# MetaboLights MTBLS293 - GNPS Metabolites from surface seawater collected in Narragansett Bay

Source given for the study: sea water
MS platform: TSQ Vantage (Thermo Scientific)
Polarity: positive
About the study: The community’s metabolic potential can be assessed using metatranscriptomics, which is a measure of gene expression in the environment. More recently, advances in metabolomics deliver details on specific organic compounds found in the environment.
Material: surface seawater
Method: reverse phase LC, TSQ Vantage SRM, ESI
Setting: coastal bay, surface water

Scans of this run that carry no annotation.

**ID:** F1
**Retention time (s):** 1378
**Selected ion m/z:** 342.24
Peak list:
#1 324.119 999
#2 199.194 301
#3 214.240 276
#4 320.806 256
#5 301.360 231
#6 256.964 207
#7 217.965 195
#8 230.098 183
#9 184.950 135
#10 323.255 133
#11 174.080 125
#12 161.985 120
#13 144.054 117
#14 314.199 115
#15 215.080 114
#16 282.947 111
#17 198.153 105
#18 286.289 97
#19 131.079 97
#20 171.870 93
#21 297.194 89
#22 326.254 87
#23 232.959 84
#24 328.372 82
#25 327.057 81
#26 207.194 80
#27 171.203 79
#28 208.965 72
#29 151.025 69
#30 307.120 63
#31 254.298 63
#32 287.029 60
#33 182.968 59
#34 310.193 57
#35 173.201 57
#36 141.968 51

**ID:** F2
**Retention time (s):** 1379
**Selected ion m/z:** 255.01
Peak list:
#1 87.935 999
#2 237.217 496
#3 183.170 201
#4 213.137 163
#5 149.113 140
#6 214.100 139
#7 238.024 123
#8 135.107 118
#9 171.151 111
#10 199.225 102
#11 212.048 97
#12 240.062 95
#13 222.281 82
#14 165.095 75
#15 211.248 71
#16 219.018 69
#17 153.043 63
#18 185.156 59
#19 195.168 59
#20 167.152 57
#21 122.970 52
#22 148.018 51
#23 227.077 51
#24 129.126 50
#25 97.090 47
#26 163.104 45
#27 223.013 40
#28 224.904 40
#29 133.082 37
#30 107.037 37
#31 205.137 34
#32 234.153 34
#33 178.950 33

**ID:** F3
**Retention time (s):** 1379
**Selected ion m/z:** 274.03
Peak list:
#1 245.929 999
#2 167.940 221
#3 258.937 142

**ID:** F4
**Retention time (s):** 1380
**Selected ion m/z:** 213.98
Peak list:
#1 171.057 999
#2 196.141 225
#3 170.138 194
#4 195.118 178
#5 172.047 175
#6 172.915 150
#7 129.968 89
#8 118.948 52
#9 87.981 39
#10 177.079 35
#11 152.104 34
#12 140.857 30
#13 94.947 30

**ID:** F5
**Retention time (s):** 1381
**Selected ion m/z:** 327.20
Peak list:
#1 295.132 999
#2 309.299 830
#3 233.043 546
#4 281.268 430
#5 229.211 404
#6 299.213 302
#7 215.001 275
#8 241.168 236
#9 251.069 218
#10 286.030 213
#11 154.990 170
#12 312.253 145
#13 268.832 136
#14 282.263 121
#15 300.049 99
#16 276.901 91
#17 267.118 84
#18 186.950 82
#19 239.115 75
#20 310.116 70
#21 228.157 69
#22 261.318 68
#23 246.873 64
#24 265.040 63
#25 129.026 59
#26 165.085 52
#27 143.080 47
#28 145.139 46
#29 275.026 42
#30 249.047 40
#31 96.950 37
#32 213.060 35
#33 227.279 33
#34 160.118 32
#35 178.956 32

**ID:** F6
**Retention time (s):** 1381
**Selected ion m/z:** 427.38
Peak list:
#1 268.935 999
#2 287.058 771
#3 129.027 405
#4 409.133 363
#5 381.236 179
#6 385.697 151
#7 315.086 141
#8 345.224 137
#9 189.203 124
#10 356.413 113
#11 355.392 91
#12 308.807 89
#13 399.130 87
#14 301.070 84
#15 398.136 78
#16 305.080 76
#17 146.828 66
#18 391.181 61
#19 175.138 53
#20 371.245 52
#21 253.246 51
#22 140.945 49
#23 367.811 46
#24 134.987 44
#25 216.172 43
#26 260.311 39
#27 363.123 32
#28 227.155 31

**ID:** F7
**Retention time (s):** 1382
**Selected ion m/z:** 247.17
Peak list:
#1 104.951 999
#2 125.161 129
#3 229.227 106
#4 205.099 61
#5 123.996 44
#6 206.144 43
#7 83.037 38
#8 76.980 37

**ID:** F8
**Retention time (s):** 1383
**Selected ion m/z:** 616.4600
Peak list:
#1 599.329 999
#2 580.723 482
#3 588.589 473
#4 430.743 351
#5 360.930 347
#6 538.541 274
#7 598.127 231
#8 345.195 213
#9 607.616 207
#10 558.583 71
#11 555.083 67
#12 501.083 57

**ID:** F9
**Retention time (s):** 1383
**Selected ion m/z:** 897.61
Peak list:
#1 856.365 999
#2 839.851 473
#3 878.994 240

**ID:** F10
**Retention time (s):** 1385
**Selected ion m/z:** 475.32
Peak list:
#1 457.349 999
#2 433.325 242
#3 416.385 180
#4 392.304 158
#5 405.918 144
#6 414.166 133
#7 262.066 127
#8 438.220 117
#9 393.328 107
#10 439.918 103
#11 373.101 92
#12 431.169 90
#13 428.906 89
#14 317.222 88
#15 458.742 85
#16 434.048 81
#17 320.965 79
#18 415.118 78
#19 437.397 72
#20 331.262 69
#21 429.925 64
#22 446.453 64
#23 355.002 54
#24 375.657 52

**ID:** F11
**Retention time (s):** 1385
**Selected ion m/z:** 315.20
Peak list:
#1 297.199 999
#2 186.914 662
#3 241.108 413
#4 269.125 191
#5 298.239 159
#6 259.135 143
#7 185.078 126
#8 227.196 109
#9 279.152 109
#10 215.216 104
#11 274.280 93
#12 283.130 86
#13 251.177 82
#14 200.989 76
#15 190.909 76
#16 253.151 71
#17 135.001 69
#18 261.108 67
#19 281.269 66
#20 209.215 65
#21 216.059 63
#22 175.154 60
#23 239.202 53
#24 247.137 51
#25 168.072 51
#26 146.811 44
#27 149.135 43
#28 160.092 42
#29 179.070 41
#30 143.151 39
#31 306.343 35
#32 288.174 34
#33 271.257 33
#34 254.847 33
#35 291.339 32
#36 129.025 31

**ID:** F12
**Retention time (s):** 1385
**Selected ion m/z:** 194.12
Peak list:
#1 152.875 999
#2 134.964 741
#3 166.131 372
#4 179.167 198
#5 58.010 162
#6 177.098 120
#7 172.991 114
#8 138.087 81
#9 99.954 56
#10 176.024 52
#11 151.995 49
#12 170.837 41

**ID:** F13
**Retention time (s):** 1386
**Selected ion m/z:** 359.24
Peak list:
#1 359.242 999
#2 341.019 248
#3 317.840 109
#4 278.273 105
#5 313.097 64
#6 340.359 55
#7 271.083 53
#8 299.153 50
#9 247.143 43
#10 186.908 41
#11 281.116 37
#12 239.062 37
#13 350.918 36
#14 118.001 32
#15 315.243 28
#16 297.262 27
#17 276.250 25
#18 342.223 25
#19 291.141 24
#20 294.802 23
#21 236.926 23
#22 286.262 20
#23 350.363 17
#24 275.030 17
#25 121.149 17
#26 314.375 16
#27 327.990 16
#28 169.068 14
#29 265.251 13
#30 211.197 13
#31 323.363 13
#32 325.334 12
#33 218.120 12
#34 326.785 12
#35 287.116 11
#36 277.122 11

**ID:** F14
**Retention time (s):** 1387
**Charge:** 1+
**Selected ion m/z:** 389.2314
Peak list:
#1 189.131 999
#2 310.972 313
#3 329.294 206
#4 374.225 188
#5 371.100 181
#6 343.193 174
#7 299.065 150
#8 371.884 147
#9 279.074 115
#10 316.884 99
#11 174.061 88
#12 374.956 84
#13 345.121 81
#14 359.303 70
#15 255.120 62
#16 184.235 56
#17 147.128 55
#18 300.024 49
#19 354.288 43
#20 234.057 41
#21 203.140 41
#22 333.385 40
#23 271.223 39
#24 158.987 37
#25 283.032 31
#26 272.925 31
#27 238.206 30

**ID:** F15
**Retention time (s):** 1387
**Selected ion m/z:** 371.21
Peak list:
#1 258.981 999
#2 146.951 665
#3 299.165 599
#4 353.143 427
#5 128.928 343
#6 240.988 259
#7 283.194 198
#8 328.037 195
#9 289.043 186
#10 110.914 175
#11 325.266 156
#12 329.393 149
#13 225.184 134
#14 326.964 122
#15 335.300 101
#16 314.129 91
#17 344.766 70
#18 284.057 64
#19 340.120 63
#20 354.176 61
#21 268.321 53
#22 155.111 51
#23 321.165 46
#24 357.126 41
#25 312.079 41
#26 113.996 39
#27 178.957 36
#28 311.176 36
#29 331.191 31

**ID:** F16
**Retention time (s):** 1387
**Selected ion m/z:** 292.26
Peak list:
#1 219.160 999
#2 292.256 213
#3 274.050 136
#4 250.761 99
#5 264.027 74
#6 168.081 66
#7 248.095 52
#8 246.170 45
#9 277.005 42
#10 180.174 31

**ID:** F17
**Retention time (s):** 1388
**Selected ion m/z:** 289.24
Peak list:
#1 271.069 999
#2 203.161 293
#3 248.091 290
#4 243.231 233
#5 147.057 136
#6 176.032 126
#7 272.291 105
#8 165.165 94
#9 231.201 92
#10 257.094 85
#11 175.189 78
#12 225.251 69
#13 232.780 65
#14 195.090 62
#15 109.064 59
#16 221.153 54
#17 208.060 51
#18 252.951 50
#19 228.994 45
#20 216.797 37
#21 204.202 31

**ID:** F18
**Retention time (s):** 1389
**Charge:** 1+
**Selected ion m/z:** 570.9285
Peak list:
#1 318.811 999
#2 555.034 165
#3 317.971 158
#4 316.970 101
#5 347.330 77
#6 406.069 68
#7 529.124 56
#8 325.238 55
#9 563.713 54
#10 555.715 53
#11 526.907 51
#12 545.167 41
#13 466.011 37
#14 423.406 37
#15 239.078 35
#16 345.287 32
#17 344.385 32

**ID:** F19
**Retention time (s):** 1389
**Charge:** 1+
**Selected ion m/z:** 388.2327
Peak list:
#1 370.986 999
#2 370.392 511
#3 356.391 131
#4 283.116 125
#5 210.071 104
#6 299.078 98
#7 360.338 88
#8 328.167 67
#9 373.146 64
#10 274.001 46
#11 379.179 45
#12 353.327 39
#13 374.124 31

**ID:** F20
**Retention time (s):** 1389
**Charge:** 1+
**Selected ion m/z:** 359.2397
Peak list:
#1 315.072 999
#2 318.876 809
#3 297.121 282
#4 342.263 226
#5 351.398 185
#6 341.386 174
#7 278.186 138
#8 279.216 128
#9 296.327 114
#10 316.977 91
#11 325.323 87
#12 329.359 77
#13 247.277 70
#14 330.170 66
#15 342.971 61
#16 331.983 60
#17 350.764 59
#18 274.800 56
#19 135.136 56
#20 241.195 49
#21 173.120 43
#22 304.032 42
#23 224.999 39
#24 215.123 33
#25 276.223 32
#26 213.065 31
#27 117.919 30

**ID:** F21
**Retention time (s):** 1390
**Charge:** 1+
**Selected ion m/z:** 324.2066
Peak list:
#1 269.155 999
#2 268.186 291
#3 307.077 129
#4 212.097 47
#5 233.231 38
#6 213.099 35
#7 289.056 34

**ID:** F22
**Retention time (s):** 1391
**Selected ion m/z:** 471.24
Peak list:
#1 430.059 999
#2 217.938 529
#3 447.510 332
#4 425.087 207
#5 426.238 130
#6 429.368 121
#7 349.891 100
#8 299.912 93
#9 453.092 86
#10 190.077 81
#11 410.139 81
#12 220.189 79
#13 443.174 78
#14 235.058 76
#15 246.004 69
#16 371.158 62
#17 397.262 60
#18 368.077 58
#19 434.952 58
#20 367.281 55
#21 285.841 48
#22 377.248 45
#23 456.109 41
#24 342.883 40
#25 448.037 35
#26 268.225 31

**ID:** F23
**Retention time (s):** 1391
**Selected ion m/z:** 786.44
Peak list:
#1 733.509 999
#2 715.379 828
#3 658.281 471
#4 597.156 408
#5 750.292 338
#6 751.215 278
#7 588.220 257
#8 633.264 244
#9 565.343 188
#10 768.256 162
#11 617.201 135
#12 651.382 123
#13 425.078 109
#14 732.774 97
#15 672.305 76

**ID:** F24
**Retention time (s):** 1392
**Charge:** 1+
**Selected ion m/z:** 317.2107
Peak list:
#1 299.143 999
#2 271.163 387
#3 281.226 315
#4 205.211 199
#5 263.228 195
#6 187.167 164
#7 253.022 161
#8 257.218 123
#9 185.152 117
#10 197.078 111
#11 275.828 100
#12 273.035 100
#13 199.150 79
#14 144.982 77
#15 260.937 75
#16 220.971 74
#17 233.067 69
#18 147.045 68
#19 208.892 67
#20 219.151 60
#21 171.043 46
#22 149.092 45
#23 234.928 45
#24 151.034 43
#25 181.005 41
#26 255.153 38
#27 167.097 37
#28 160.951 35
#29 189.036 35
#30 251.200 33

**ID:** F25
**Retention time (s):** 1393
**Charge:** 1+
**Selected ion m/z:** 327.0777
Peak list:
#1 234.068 999
#2 215.940 982
#3 230.099 715
#4 215.074 634
#5 232.915 507
#6 154.101 387
#7 229.153 371
#8 310.221 320
#9 309.299 254
#10 251.975 187
#11 153.032 151
#12 251.165 145
#13 292.047 120
#14 172.040 103
#15 311.212 69
#16 217.149 65
#17 270.220 65
#18 297.094 56
#19 281.313 52
#20 235.009 50
#21 198.164 42
#22 267.968 38
#23 228.126 37
#24 167.983 36
#25 151.954 34
#26 286.809 34

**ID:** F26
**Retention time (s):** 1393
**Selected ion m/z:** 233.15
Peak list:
#1 233.150 999
#2 190.999 754
#3 215.123 510
#4 217.186 350
#5 191.809 316
#6 216.067 247
#7 187.081 239
#8 151.032 144
#9 175.176 95
#10 205.240 87
#11 148.982 82
#12 170.057 75
#13 200.020 74
#14 133.110 61
#15 189.014 57
#16 104.960 40
#17 209.065 40
#18 161.169 38
#19 172.961 29
#20 108.969 25
#21 131.128 24

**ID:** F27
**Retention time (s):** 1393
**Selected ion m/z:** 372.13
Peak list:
#1 327.091 999
#2 258.973 492
#3 147.049 347
#4 331.182 238
#5 240.758 230
#6 129.061 210
#7 354.370 149
#8 353.226 120
#9 313.143 88
#10 313.724 79
#11 335.248 79
#12 330.278 78
#13 259.889 75
#14 343.212 66
#15 328.991 58
#16 325.247 55
#17 355.082 49
#18 285.303 46
#19 358.033 45
#20 309.299 45
#21 363.831 41
#22 129.882 38
#23 300.151 36
#24 286.053 34
#25 297.330 34
#26 185.068 33
#27 310.117 31
#28 271.282 31
#29 339.203 31
#30 249.218 31

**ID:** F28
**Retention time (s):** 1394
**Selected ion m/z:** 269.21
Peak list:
#1 251.035 999
#2 155.090 372
#3 106.919 185
#4 109.133 41
#5 223.244 41
#6 227.127 38

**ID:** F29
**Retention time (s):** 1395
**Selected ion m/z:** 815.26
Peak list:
#1 661.122 999
#2 778.932 565
#3 754.532 504
#4 705.290 502
#5 315.202 480
#6 332.957 447
#7 751.536 420
#8 771.198 417
#9 733.623 379
#10 653.440 224
#11 521.035 203
#12 551.621 145
#13 716.333 105
#14 753.417 76
#15 421.250 66
#16 757.167 63

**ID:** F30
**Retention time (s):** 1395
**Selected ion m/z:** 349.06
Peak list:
#1 331.189 999
#2 277.241 507
#3 266.304 500
#4 332.123 379
#5 306.854 369
#6 317.235 278
#7 299.028 250
#8 321.038 223
#9 237.141 220
#10 262.883 212
#11 308.000 203
#12 259.213 175
#13 209.160 175
#14 221.081 152
#15 245.118 143
#16 257.213 140
#17 279.266 126
#18 240.237 117
#19 320.332 115
#20 149.020 113
#21 303.285 113
#22 330.295 111
#23 265.283 105
#24 289.215 101
#25 309.203 92
#26 278.320 88
#27 224.125 84
#28 284.947 79
#29 313.287 68
#30 119.024 68
#31 248.122 60
#32 219.034 55
#33 113.128 50
#34 138.057 44
#35 228.137 40
#36 106.917 31

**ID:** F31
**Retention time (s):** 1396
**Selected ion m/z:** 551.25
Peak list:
#1 533.172 999
#2 542.147 532
#3 541.526 472
#4 215.215 319
#5 307.187 231
#6 225.004 209
#7 482.902 199
#8 399.058 191
#9 515.239 181
#10 507.381 147
#11 232.831 138
#12 458.991 109
#13 491.877 100
#14 528.434 97
#15 295.149 91
#16 477.219 85
#17 504.227 83
#18 534.569 72
#19 382.285 68
#20 470.826 68
#21 325.749 62
#22 325.242 60
#23 493.925 59
#24 245.147 57
#25 373.450 51
#26 355.041 50
#27 385.125 50
#28 513.203 50
#29 253.209 49
#30 405.038 48
#31 494.461 46
#32 505.041 46
#33 347.034 40
#34 407.866 39
#35 533.871 37
#36 219.205 37

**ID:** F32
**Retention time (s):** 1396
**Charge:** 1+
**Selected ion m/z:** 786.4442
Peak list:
#1 734.330 999
#2 534.956 229
#3 566.313 225
#4 661.032 136
#5 599.533 122
#6 769.579 94
#7 727.740 88
#8 729.817 86
#9 226.041 86
#10 397.126 83
#11 624.077 70
#12 751.880 59
#13 587.956 56
#14 321.141 52
#15 752.712 47
#16 511.197 44

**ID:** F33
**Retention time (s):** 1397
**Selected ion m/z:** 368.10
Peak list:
#1 349.283 999
#2 324.249 244
#3 332.102 231
#4 350.139 213
#5 336.212 197
#6 312.285 186
#7 331.105 168
#8 286.089 160
#9 223.236 158
#10 275.209 149
#11 307.219 142
#12 252.225 124
#13 278.926 121
#14 322.162 117
#15 323.094 114
#16 313.246 108
#17 196.846 103
#18 308.879 100
#19 307.911 84
#20 167.162 82
#21 219.207 78
#22 229.896 78
#23 289.319 73
#24 273.068 72
#25 319.237 68
#26 262.150 67
#27 285.236 67
#28 264.948 64
#29 271.047 64
#30 220.909 58
#31 352.207 56
#32 260.838 55
#33 326.818 52
#34 334.280 51
#35 191.867 50
#36 205.193 42

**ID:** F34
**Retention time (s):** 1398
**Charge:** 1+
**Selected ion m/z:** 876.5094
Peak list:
#1 823.625 999
#2 812.618 525
#3 805.234 351
#4 841.602 313
#5 841.071 268
#6 787.219 261
#7 593.502 154
#8 770.680 152
#9 746.217 143
#10 650.557 130
#11 649.549 121
#12 805.854 98
#13 758.532 92
#14 839.759 87
#15 449.198 77
#16 411.197 76
#17 823.006 61
#18 470.998 45

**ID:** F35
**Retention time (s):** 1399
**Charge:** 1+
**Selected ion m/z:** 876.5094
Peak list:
#1 824.396 999
#2 806.362 488
#3 838.322 257
#4 859.582 203
#5 715.920 161
#6 742.321 111
#7 806.865 93
#8 773.795 56
#9 356.033 51
#10 842.133 47
#11 699.112 45
#12 682.383 41
#13 439.871 30

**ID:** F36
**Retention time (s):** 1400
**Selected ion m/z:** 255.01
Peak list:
#1 130.019 999
#2 87.868 294
#3 237.232 164
#4 156.024 105
#5 213.186 34

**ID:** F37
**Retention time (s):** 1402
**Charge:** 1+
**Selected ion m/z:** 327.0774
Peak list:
#1 214.989 999
#2 233.049 947
#3 229.131 451
#4 309.177 393
#5 228.172 221
#6 251.191 216
#7 291.185 195
#8 153.114 166
#9 269.964 141
#10 171.177 87
#11 234.115 71
#12 299.154 65
#13 215.972 57
#14 230.180 47
#15 268.144 43
#16 152.009 42
#17 174.903 41
#18 227.157 38
#19 249.258 38
#20 269.169 32

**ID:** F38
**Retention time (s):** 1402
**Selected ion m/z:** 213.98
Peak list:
#1 171.068 999
#2 172.870 170
#3 195.030 159
#4 170.132 156
#5 172.132 154
#6 185.116 78
#7 196.020 73
#8 130.056 51
#9 154.106 36
#10 193.143 34

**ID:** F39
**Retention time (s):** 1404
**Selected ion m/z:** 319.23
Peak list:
#1 273.087 999
#2 301.165 886
#3 301.742 326
#4 262.974 267
#5 245.077 218
#6 291.032 170
#7 237.150 168
#8 283.256 157
#9 161.041 148
#10 240.907 142
#11 149.144 135
#12 233.270 98
#13 257.200 93
#14 213.078 93
#15 238.250 91
#16 215.264 88
#17 191.216 85
#18 278.010 84
#19 123.074 80
#20 162.204 76
#21 276.311 73
#22 148.183 70
#23 216.869 68
#24 287.229 68
#25 231.105 67
#26 114.948 65
#27 251.132 56
#28 163.205 47
#29 171.029 44
#30 175.199 41
#31 242.122 38
#32 259.035 37
#33 184.918 37

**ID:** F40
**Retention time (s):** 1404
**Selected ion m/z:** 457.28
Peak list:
#1 313.178 999
#2 371.378 155
#3 377.066 132
#4 420.798 131
#5 447.942 126
#6 369.274 103
#7 314.218 93
#8 379.215 93
#9 386.321 85
#10 438.826 85
#11 295.207 83
#12 397.059 79
#13 400.229 73
#14 414.498 69
#15 424.980 68
#16 291.174 67
#17 399.329 61
#18 429.154 57
#19 398.252 54
#20 233.068 53
#21 424.458 48
#22 367.926 47
#23 270.322 46
#24 380.321 42
#25 280.250 40
#26 162.956 32
